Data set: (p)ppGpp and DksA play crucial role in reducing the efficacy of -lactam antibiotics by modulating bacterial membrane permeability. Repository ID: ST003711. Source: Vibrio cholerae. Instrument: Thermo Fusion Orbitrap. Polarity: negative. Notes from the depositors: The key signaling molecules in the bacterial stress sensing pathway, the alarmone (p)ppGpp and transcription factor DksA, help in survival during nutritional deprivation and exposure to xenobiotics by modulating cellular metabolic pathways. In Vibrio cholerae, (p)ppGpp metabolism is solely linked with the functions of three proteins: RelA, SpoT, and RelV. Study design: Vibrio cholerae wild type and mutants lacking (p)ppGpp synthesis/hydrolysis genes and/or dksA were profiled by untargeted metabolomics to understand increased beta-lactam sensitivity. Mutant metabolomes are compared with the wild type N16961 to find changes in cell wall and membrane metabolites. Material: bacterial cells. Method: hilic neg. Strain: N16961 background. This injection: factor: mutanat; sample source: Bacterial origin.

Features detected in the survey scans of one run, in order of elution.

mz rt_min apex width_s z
330.6999 2.95 2.6e4 7 -
98.9667 2.95 2.6e4 14 -
316.7230 2.95 2.6e4 7 -
411.1079 2.95 2.5e4 12 1
260.7617 2.95 2.4e4 9 -
192.0513 2.95 1.9e4 21 -
417.3224 2.95 1.9e4 30 -
186.0255 2.95 1.8e4 18 -
295.0630 2.95 1.8e4 11 -
406.6297 2.95 1.7e4 7 -
336.6916 2.95 1.6e4 7 -
117.9285 2.95 1.6e4 18 -
119.9468 2.95 1.4e4 9 -
318.7202 2.95 1.4e4 9 -
137.9178 2.95 1.1e4 9 -
112.8969 2.95 1.1e4 9 -
242.7904 2.95 1.1e4 7 -
189.0880 2.95 1.0e4 11 -
297.2437 2.95 1.0e4 223 -
435.1525 2.95 9.9e3 20 -
177.0920 2.95 9.7e3 145 -
139.0399 2.95 9.5e3 12 -
314.7259 2.95 9.5e3 7 -
416.2154 2.95 8.7e3 18 -
160.9114 2.95 7.5e3 14 -
120.9276 2.95 6.5e3 7 -
293.0032 2.95 6.3e3 34 -
372.9884 2.95 5.0e3 9 -
337.0903 2.98 3.7e4 9 -
297.1532 2.98 2.6e4 41 1
205.1598 2.98 2.5e4 37 -
241.2175 2.98 2.5e4 186 -
242.9855 2.98 1.9e4 41 -
375.1312 2.98 1.7e4 25 -
219.0987 2.98 1.6e4 11 -
279.2332 2.98 1.4e4 55 -
109.0406 2.98 1.2e4 200 -
134.9433 2.98 1.2e4 23 -
227.0329 2.98 1.2e4 12 -
672.3584 2.98 1.1e4 16 -
